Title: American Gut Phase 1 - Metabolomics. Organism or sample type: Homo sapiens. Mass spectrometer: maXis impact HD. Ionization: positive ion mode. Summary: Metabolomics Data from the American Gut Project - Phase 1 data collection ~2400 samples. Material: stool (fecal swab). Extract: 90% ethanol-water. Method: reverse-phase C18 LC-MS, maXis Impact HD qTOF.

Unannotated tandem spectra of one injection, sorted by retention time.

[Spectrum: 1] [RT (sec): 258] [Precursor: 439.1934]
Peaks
	439.195;100.0
	379.165;13.7
	319.149;13.5
	437.173;12.7
	320.157;9.5
	437.257;8.9
	436.274;8.3
	321.655;8.1
	436.742;7.7
	233.102;7.5
	128.102;7.3
	82.074;7.1
	117.094;6.8
	274.055;6.6
	407.007;6.6
	147.080;6.4
	211.133;6.0
	423.261;6.0
	118.069;5.8
	370.994;5.8
	377.247;5.6
	437.326;5.6
	339.230;5.4
	301.108;5.2
	359.200;5.2
	121.103;5.0
	261.149;5.0
	391.079;5.0
	397.026;5.0
	415.995;5.0
	299.948;4.8
	321.147;4.8
	177.124;4.6
	414.029;4.6
	139.107;4.4
	257.099;4.4

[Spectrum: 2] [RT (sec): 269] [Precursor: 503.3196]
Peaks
	503.322;100.0
	501.269;16.5
	102.067;14.3
	221.100;12.5
	90.061;11.5
	429.267;11.5
	145.098;11.2
	412.174;10.9
	321.060;10.6
	118.077;10.3
	329.144;10.3
	119.084;10.0
	500.162;10.0
	464.136;9.7
	131.082;8.7
	231.178;8.7
	355.265;8.7
	371.695;8.7
	380.216;8.7
	438.333;8.4
	215.083;8.1
	240.128;8.1
	274.057;8.1
	285.216;8.1
	477.106;8.1
	81.067;7.8
	247.137;7.8
	286.107;7.8
	132.101;7.5
	213.777;7.5
	335.139;7.5
	381.173;7.5
	481.259;7.5
	121.097;7.2
	248.207;7.2
	281.166;7.2

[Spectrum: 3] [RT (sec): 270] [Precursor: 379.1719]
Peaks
	379.175;100.0
	259.132;10.1
	177.127;9.6
	241.145;9.2
	241.177;9.2
	319.154;9.2
	93.068;8.6
	319.133;8.2
	301.172;7.8
	166.082;6.5
	357.087;6.5
	244.885;6.3
	289.144;6.1
	321.138;6.1
	335.129;6.1
	369.017;6.1
	95.049;5.9
	169.123;5.9
	107.048;5.7
	343.063;5.7
	119.081;5.5
	253.070;5.5
	215.125;5.2
	318.693;5.0
	121.102;4.8
	354.141;4.8
	360.045;4.8
	165.128;4.6
	214.059;4.6
	117.062;4.4
	171.133;4.4
	215.029;4.4
	221.116;4.4
	365.291;4.4
	135.114;4.2
	343.224;4.2

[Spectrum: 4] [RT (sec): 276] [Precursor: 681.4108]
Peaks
	133.084;100.0
	89.056;48.0
	102.067;21.0
	199.121;15.4
	124.075;15.1
	276.157;15.1
	243.147;13.9
	177.110;13.2
	155.104;12.2
	114.055;11.2
	315.223;11.2
	131.069;10.7
	190.118;10.0
	249.115;9.8
	229.140;9.5
	250.153;9.3
	543.193;9.3
	221.144;8.8
	253.136;8.5
	298.175;8.5
	317.696;8.3
	336.005;8.3
	600.671;8.3
	665.063;8.3
	670.293;8.3
	679.388;8.3
	80.054;8.1
	125.083;8.1
	207.053;7.8
	212.137;7.8
	324.184;7.8
	351.208;7.8
	429.143;7.8
	619.338;7.8
	161.111;7.6
	188.915;7.6

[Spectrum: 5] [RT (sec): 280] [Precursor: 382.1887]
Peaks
	382.191;100.0
	321.165;87.0
	261.144;62.2
	121.098;34.7
	239.174;30.0
	213.123;25.9
	161.096;22.3
	239.142;20.7
	253.170;20.2
	349.222;20.2
	171.017;18.6
	263.051;17.1
	191.104;16.6
	139.107;15.5
	377.995;15.5
	162.136;15.0
	163.115;15.0
	334.110;14.5
	77.040;14.0
	179.141;14.0
	197.154;14.0
	273.157;14.0
	105.066;13.5
	335.055;13.5
	196.086;12.9
	93.067;12.4
	320.264;12.4
	321.222;12.4
	133.097;11.9
	203.146;11.9
	313.166;11.9
	380.264;11.9
	190.892;11.4
	211.115;11.4
	269.831;11.4
	323.143;11.4

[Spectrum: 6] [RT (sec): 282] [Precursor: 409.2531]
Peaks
	409.258;100.0
	407.250;29.9
	180.147;12.7
	235.162;11.3
	241.172;10.7
	341.242;10.7
	302.171;9.0
	205.038;7.9
	207.065;7.3
	247.039;7.3
	269.074;7.3
	321.214;7.3
	197.125;7.0
	227.047;7.0
	244.065;6.8
	372.261;6.8
	390.067;6.8
	152.973;6.5
	198.014;6.5
	355.212;5.9
	287.792;5.4
	322.983;5.4
	392.143;5.4
	155.065;5.1
	201.124;5.1
	255.206;5.1
	258.990;5.1
	359.237;5.1
	389.209;5.1
	393.229;5.1
	407.196;4.8
	341.115;4.5

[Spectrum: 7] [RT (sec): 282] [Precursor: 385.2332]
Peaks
	385.238;100.0
	231.135;25.8
	213.125;23.2
	383.201;17.4
	383.118;16.1
	173.094;14.8
	368.228;14.2
	251.143;12.3
	301.291;11.6
	155.070;11.3
	257.872;11.3
	111.043;11.0
	207.136;10.6
	176.009;10.3
	205.120;10.3
	367.229;10.3
	203.138;9.7
	203.109;9.4
	307.155;9.4
	326.212;9.4
	119.084;8.7
	243.089;8.7
	339.126;8.7
	383.162;8.7
	130.075;8.1
	174.093;8.1
	205.099;8.1
	232.140;8.1
	264.164;8.1
	287.184;8.1
	109.097;7.7
	165.065;7.7
	311.236;7.7
	163.141;7.4
	183.015;7.4
	237.151;7.4

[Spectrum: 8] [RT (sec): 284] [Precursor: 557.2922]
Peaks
	557.294;100.0
	137.095;7.2
	210.115;5.7
	262.127;5.3
	146.078;5.0
	412.282;4.9
	555.245;4.9
	441.929;4.6
	101.093;4.5
	131.071;4.4
	451.198;4.4
	133.084;4.1
	169.042;4.1
	233.174;4.1
	332.228;4.0
	333.245;4.0
	486.317;4.0
	183.139;3.8
	221.146;3.8
	448.313;3.8
	541.393;3.8
	273.200;3.5
	443.147;3.5
	117.086;3.4
	166.087;3.4
	213.052;3.4
	149.093;3.3
	162.997;3.3
	175.136;3.3
	183.099;3.3
	183.170;3.3
	185.127;3.3
	543.272;3.3
	545.674;3.3
	555.289;3.3
	89.058;3.1

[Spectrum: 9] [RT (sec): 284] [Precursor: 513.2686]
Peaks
	513.262;100.0
	443.217;16.0
	511.160;11.9
	407.194;10.9
	274.051;10.6
	511.257;10.3
	490.213;9.8
	169.109;9.6
	245.115;9.3
	425.185;9.0
	461.226;8.8
	490.321;8.8
	144.079;8.5
	493.313;8.0
	81.067;7.8
	133.097;7.8
	303.147;7.8
	294.312;7.2
	301.145;7.2
	378.143;7.2
	426.166;7.2
	179.133;6.7
	341.176;6.7
	385.184;6.7
	426.207;6.7
	127.887;6.5
	447.188;6.5
	227.109;6.2
	283.114;6.2
	455.868;6.2
	475.166;6.2
	161.138;5.9
	181.061;5.9
	389.194;5.7
	462.217;5.7
	189.121;5.4

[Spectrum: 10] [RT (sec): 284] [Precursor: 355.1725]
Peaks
	355.168;100.0
	195.136;29.2
	255.123;28.3
	87.040;27.5
	227.093;27.5
	217.105;26.7
	353.122;26.7
	175.149;25.0
	293.200;25.0
	86.095;24.2
	125.004;22.5
	133.065;20.0
	295.152;20.0
	301.952;20.0
	337.191;20.0
	105.067;18.3
	174.100;16.7
	313.213;16.7
	337.229;16.7
	353.209;15.8
	196.063;15.0
	233.122;13.3
	262.143;13.3

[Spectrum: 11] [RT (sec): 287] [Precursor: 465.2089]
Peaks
	465.214;100.0
	119.084;14.2
	405.189;10.9
	147.112;10.5
	121.090;8.5
	83.083;7.5
	362.163;6.9
	407.204;6.9
	128.071;6.7
	334.209;6.7
	294.151;6.3
	410.167;6.3
	241.174;6.1
	309.205;6.1
	359.214;6.1
	439.140;6.1
	161.094;5.9
	355.258;5.9
	357.116;5.9
	386.241;5.9
	411.900;5.9
	135.078;5.5
	228.211;5.5
	275.178;5.3
	187.149;5.1
	101.053;4.9
	223.169;4.9
	111.077;4.7
	201.164;4.7
	217.119;4.7
	389.228;4.7
	120.089;4.5
	305.983;4.5
	327.292;4.5
	145.099;4.3
	347.148;4.3

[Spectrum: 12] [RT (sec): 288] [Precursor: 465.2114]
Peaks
	465.211;100.0
	407.194;15.1
	406.197;14.1
	405.188;13.6
	101.058;11.1
	205.185;10.4
	129.073;9.6
	205.157;9.1
	242.051;9.1
	145.112;8.6
	414.257;8.6
	447.243;8.6
	247.056;8.1
	448.340;7.9
	119.082;7.4
	122.105;7.4
	297.149;7.4
	130.083;7.2
	165.093;7.2
	239.107;7.2
	385.226;7.2
	409.159;7.2
	81.029;6.9
	123.120;6.9
	213.159;6.9
	230.998;6.9
	435.247;6.9
	173.131;6.7
	282.169;6.4
	249.182;6.2
	319.264;6.2
	256.175;5.9
	337.256;5.9
	221.039;5.7
	435.175;5.7
	462.325;5.7

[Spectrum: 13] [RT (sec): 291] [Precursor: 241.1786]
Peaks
	241.182;100.0
	181.157;34.8
	141.126;19.8
	111.119;10.6
	214.081;9.7
	141.098;8.9
	179.138;7.5
	83.047;7.2
	198.223;6.4
	78.038;5.6
	177.149;5.6
	199.165;4.7
	124.120;4.5

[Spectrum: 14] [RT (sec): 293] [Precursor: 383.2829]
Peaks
	171.137;100.0
	365.252;15.6
	172.141;12.4

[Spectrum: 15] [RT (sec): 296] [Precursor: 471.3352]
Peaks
	171.137;100.0
	453.304;18.0
	172.140;12.7
	454.310;6.0
	89.057;3.9
	133.087;3.2

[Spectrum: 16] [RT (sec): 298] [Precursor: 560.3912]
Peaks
	171.136;100.0
	558.385;36.9
	541.359;17.6
	172.141;12.4
	133.084;5.5
	542.362;4.7
	89.058;4.5

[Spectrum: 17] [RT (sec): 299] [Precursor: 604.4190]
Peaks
	171.136;100.0
	602.412;47.8
	585.386;15.7
	172.140;11.7
	89.058;6.2
	133.085;5.6
	604.421;3.6
	586.387;3.3

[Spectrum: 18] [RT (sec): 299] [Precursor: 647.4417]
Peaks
	171.137;100.0
	647.441;16.6
	172.140;9.1
	629.408;9.0
	89.058;7.4
	133.084;6.6
	630.411;4.2

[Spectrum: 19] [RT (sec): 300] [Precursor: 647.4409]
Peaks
	171.136;100.0
	647.441;16.7
	629.411;13.6
	172.140;10.3
	89.057;8.2
	133.084;7.8
	630.418;4.9

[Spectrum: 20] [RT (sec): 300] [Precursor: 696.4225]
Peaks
	696.424;100.0
	171.137;3.0
	551.305;2.8
	172.143;1.8
	693.477;1.6
	133.088;1.6

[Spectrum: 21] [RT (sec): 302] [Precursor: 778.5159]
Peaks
	171.137;100.0
	778.517;64.1
	89.058;12.3
	172.140;10.0
	133.083;9.4
	761.481;5.8
	215.167;4.7
	177.110;4.1
	325.253;3.5
	371.268;3.5
	389.280;3.4
	87.042;3.3

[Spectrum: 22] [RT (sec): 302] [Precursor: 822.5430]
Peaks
	171.136;100.0
	822.543;75.6
	172.142;11.8
	133.085;8.9
	806.521;6.2
	89.060;5.7
	805.531;4.8
	177.114;3.4
	291.147;3.3
	303.223;3.3

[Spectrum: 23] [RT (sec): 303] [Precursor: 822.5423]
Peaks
	171.136;100.0
	822.545;70.3
	133.084;11.8
	89.057;11.2
	172.139;10.9
	805.515;5.2
	87.041;3.3
	177.110;3.1
	429.246;3.1
	181.102;3.0

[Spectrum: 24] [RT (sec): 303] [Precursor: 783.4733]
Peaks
	783.474;100.0
	391.284;34.8
	373.271;27.1
	309.258;18.5
	355.260;18.0
	392.285;7.5
	356.265;6.8
	779.522;5.7
	171.138;5.6
	374.273;5.4
	310.260;4.3
	172.139;3.6
	145.101;3.5
	393.295;2.8
	395.232;2.4
	780.522;2.4
	337.255;2.3
	89.058;2.1
	338.251;2.1
	213.165;1.8
	781.322;1.6
	319.232;1.5
	375.281;1.5
	297.220;1.5
	199.150;1.4
	227.145;1.4
	339.262;1.4
	149.129;1.4
	309.222;1.4
	762.496;1.3
	245.154;1.3
	392.247;1.3
	725.371;1.3
	299.206;1.2
	727.406;1.2
	413.262;1.2

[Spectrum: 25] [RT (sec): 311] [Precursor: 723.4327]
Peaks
	411.246;100.0
	412.252;42.3
	337.237;12.4
	413.268;10.9
	373.273;8.4
	721.437;8.0
	133.102;7.9
	686.378;6.6
	723.422;6.3
	391.281;5.5
	169.132;4.5
	99.042;4.4
	408.309;4.4
	428.213;4.4
	90.934;4.3
	463.288;4.2
	173.134;4.1
	211.152;4.1
	396.145;4.1
	263.155;3.9
	299.149;3.9
	307.250;3.9
	664.297;3.9
	174.051;3.8
	265.153;3.8
	335.217;3.8
	544.710;3.8
	720.920;3.8
	481.308;3.7
	683.401;3.7
	118.086;3.6
	561.327;3.6
	704.275;3.6
	159.115;3.3
	661.736;3.3
	155.030;3.2

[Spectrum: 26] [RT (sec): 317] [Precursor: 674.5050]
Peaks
	674.505;100.0
	233.171;60.1
	117.090;40.5
	175.132;38.2
	358.149;31.8
	133.082;28.9
	672.362;28.3
	658.490;26.0
	131.071;23.1
	131.054;22.5
	265.158;22.0
	197.151;19.7
	639.083;18.5
	616.851;17.9
	205.115;17.3
	649.762;17.3
	97.099;16.8
	101.097;16.8
	514.808;16.8
	119.064;16.2
	371.285;16.2
	396.146;16.2
	278.231;15.6
	435.232;15.6
	538.290;15.6
	429.206;15.0
	315.171;14.5
	332.267;14.5
	358.111;14.5
	494.290;14.5
	508.080;14.5
	103.072;13.9
	243.059;13.9
	247.153;13.9
	410.319;13.9
	421.296;13.9

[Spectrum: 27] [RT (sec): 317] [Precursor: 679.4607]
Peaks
	679.461;100.0
	343.133;3.5
	558.298;3.5
	360.809;3.3
	154.117;3.2
	497.284;3.2
	317.209;3.2
	257.194;3.1
	323.265;3.1
	143.090;2.9
	568.615;2.9
	80.051;2.9
	369.148;2.9
	106.074;2.8
	623.302;2.8
	201.024;2.7
	511.243;2.7
	538.337;2.7
	648.054;2.7
	125.098;2.6
	210.118;2.6
	327.301;2.5
	560.279;2.5
	655.773;2.5
	117.088;2.4
	254.104;2.3
	221.134;2.2
	244.175;2.2
	330.208;2.1
	600.269;2.1
	121.062;2.1
	121.087;2.1
	194.151;2.1
	217.092;2.1
	343.199;2.1
	677.394;2.1

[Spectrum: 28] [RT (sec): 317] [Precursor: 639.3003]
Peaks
	639.305;100.0
	199.149;64.4
	579.283;36.0
	581.279;31.8
	559.275;28.0
	581.255;27.7
	637.283;24.2
	117.067;22.8
	119.083;20.4
	499.258;20.1
	259.170;19.4
	131.081;19.0
	144.092;18.7
	257.152;18.0
	200.147;15.9
	459.245;15.6
	399.212;14.9
	461.207;13.8
	521.184;13.1
	166.085;12.5
	521.269;12.5
	167.088;11.8
	315.183;11.8
	401.181;11.8
	563.053;11.8
	157.104;11.4
	171.116;11.4
	102.066;11.1
	175.134;11.1
	158.079;10.7
	159.096;10.7
	245.115;10.7
	520.258;10.7
	577.410;10.7
	313.272;10.4
	133.105;10.0

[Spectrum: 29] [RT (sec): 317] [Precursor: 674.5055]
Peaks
	674.509;100.0
	361.237;34.5
	317.169;28.5
	147.117;26.7
	672.444;21.8
	195.042;20.6
	510.301;20.6
	142.087;20.0
	267.703;20.0
	620.402;20.0
	657.481;20.0
	250.170;18.8
	264.999;18.2
	362.718;18.2
	499.225;18.2
	91.054;17.6
	117.086;17.0
	358.145;17.0
	377.163;17.0
	494.180;17.0
	537.280;17.0
	87.076;15.8
	327.201;15.8
	357.202;15.8
	407.235;15.8
	161.119;15.1
	613.348;14.6
	532.231;13.9
	175.088;13.3
	231.060;13.3
	306.265;13.3
	350.176;13.3
	415.005;13.3
	600.330;13.3
	143.081;12.7
	199.048;12.7

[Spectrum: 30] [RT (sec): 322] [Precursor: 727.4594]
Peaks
	415.283;100.0
	416.285;22.9
	335.217;19.9
	413.261;11.0
	357.275;8.5
	358.280;7.0
	434.292;6.5
	433.286;3.7
	301.213;3.6
	725.339;3.6
	147.119;3.2
	185.131;3.1
	415.219;3.1
	462.293;3.1

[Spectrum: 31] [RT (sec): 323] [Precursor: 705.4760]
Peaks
	357.277;100.0
	355.263;26.5
	358.282;25.2
	373.271;19.0
	247.167;8.1
	375.289;7.8
	195.137;7.5
	356.266;6.9
	337.249;5.9
	339.268;5.9
	374.273;5.7
	161.130;4.8
	338.258;4.4
	121.101;4.2
	261.181;4.1
	201.162;3.5
	135.116;3.2
	359.283;3.2
	215.178;3.2

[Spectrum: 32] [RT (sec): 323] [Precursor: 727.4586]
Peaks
	415.280;100.0
	413.264;44.8
	416.282;24.4
	414.273;12.0
	725.334;7.4
	433.291;7.1
	335.217;6.9
	417.289;6.0
	357.280;4.3
	358.283;3.9
	665.331;3.4
	131.085;3.1
	338.110;3.0

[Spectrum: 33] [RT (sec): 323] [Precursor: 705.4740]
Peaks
	357.276;100.0
	355.262;82.3
	373.274;70.4
	337.252;31.5
	356.265;26.1
	358.279;18.8
	374.274;16.8
	375.285;8.3
	247.170;7.6
	135.116;7.4
	339.268;7.0
	133.098;6.5
	338.254;6.0
	215.177;5.8
	145.098;5.4
	159.115;5.0
	225.164;4.9
	175.145;4.0
	211.151;3.6
	319.235;3.6
	285.223;3.6
	169.100;3.5
	209.125;3.5
	207.136;3.4
	229.157;3.3
	359.277;3.3
	161.129;3.2
	321.255;3.0

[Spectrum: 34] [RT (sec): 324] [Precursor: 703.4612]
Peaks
	355.263;100.0
	373.272;79.2
	357.277;40.1
	337.255;28.4
	356.268;27.4
	374.278;20.7
	358.284;12.2
	338.260;11.3
	375.285;8.8
	213.164;8.5
	195.135;7.5
	161.132;7.3
	247.167;6.6
	229.152;5.3
	235.175;4.6
	221.151;4.5
	225.161;4.4
	241.157;4.2
	261.184;4.2
	211.145;3.7
	133.101;3.7
	285.189;3.6
	129.068;3.5
	185.133;3.4
	175.144;3.2
	227.142;3.2
	311.247;3.2
	201.163;3.1
	357.153;3.1
	237.160;3.0

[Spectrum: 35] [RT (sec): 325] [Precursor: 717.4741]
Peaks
	373.273;100.0
	355.266;84.9
	356.265;41.8
	337.250;37.5
	247.175;29.7
	374.288;23.4
	408.313;20.9
	147.114;16.8
	371.165;16.5
	211.148;15.6
	357.275;15.1
	643.337;14.8
	333.209;14.4
	281.189;12.6
	221.135;10.7
	261.185;10.5
	187.141;10.2
	183.119;10.0
	349.205;10.0
	699.407;9.7
	339.252;9.5
	123.116;9.2
	645.348;9.2
	210.117;8.8
	585.363;8.8
	105.068;8.5
	335.218;8.5
	424.275;8.5
	212.153;8.3
	714.369;8.3
	398.896;8.0
	406.145;8.0
	117.067;7.8
	185.129;7.5
	166.069;7.3
	273.184;7.3

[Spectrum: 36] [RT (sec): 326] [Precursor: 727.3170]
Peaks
	725.340;100.0
	727.322;91.7
	667.289;34.0
	413.270;31.4
	665.312;24.7
	666.312;24.7
	668.337;21.5
	225.156;16.0
	485.267;16.0
	608.281;15.7
	89.058;15.1
	351.221;15.1
	428.219;14.4
	620.012;14.1
	285.175;13.8
	131.081;13.5
	406.253;13.5
	415.246;13.5
	427.185;13.5
	155.087;13.1
	724.437;12.2
	415.283;11.9
	414.267;11.2
	689.033;11.2
	183.121;10.9
	319.224;10.9
	548.280;10.9
	607.287;10.9
	211.150;10.6
	243.150;10.6
	545.301;10.6
	713.475;10.6
	159.121;10.3
	173.122;10.3
	324.199;10.3
	606.314;10.3

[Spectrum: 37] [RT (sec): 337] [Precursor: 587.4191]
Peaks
	199.168;100.0
	569.391;13.9
	200.171;12.1
	587.421;11.8
	89.058;3.8
	133.085;3.6
	570.391;3.0

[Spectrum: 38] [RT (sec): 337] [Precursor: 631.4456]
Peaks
	199.168;100.0
	200.172;12.7
	631.448;11.4
	613.417;10.6
	89.058;7.0
	133.085;6.7

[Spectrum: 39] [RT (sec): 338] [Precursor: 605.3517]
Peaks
	605.353;100.0
	547.341;7.0
	133.086;4.5
	603.411;3.3
	163.042;2.2
	548.347;2.2
	451.208;2.0
	207.064;1.9
	123.113;1.8
	227.200;1.7
	407.192;1.7
	574.839;1.7
	217.202;1.5
	375.194;1.4
	595.339;1.4
	221.135;1.3
	435.860;1.3
	602.373;1.3
	103.037;1.3
	221.095;1.3
	287.685;1.2
	494.847;1.2
	127.097;1.2
	113.093;1.1
	424.151;1.1
	89.056;1.1
	118.083;1.1
	211.144;1.1
	262.143;1.1
	503.328;1.1
	603.357;1.1
	277.099;1.1
	319.138;1.1
	97.097;1.0
	287.165;1.0
	441.257;1.0

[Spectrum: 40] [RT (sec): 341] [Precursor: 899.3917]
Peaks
	899.395;100.0
	897.412;49.6
	80.054;17.5
	839.390;17.2
	840.738;14.0
	479.246;13.6
	337.225;13.4
	155.067;12.8
	659.302;12.5
	133.080;11.3
	185.131;10.7
	385.171;10.7
	838.412;10.4
	879.707;10.4
	628.355;9.8
	718.334;9.8
	539.716;9.5
	779.371;9.5
	821.609;9.5
	839.344;9.5
	895.412;9.5
	81.031;9.2
	131.088;9.2
	455.227;9.2
	790.426;9.2
	325.269;8.9
	132.071;8.6
	219.147;8.6
	353.249;8.6
	725.443;8.6
	897.479;8.6
	125.058;8.3
	166.080;8.3
	277.197;8.3
	811.534;8.3
	195.119;8.0
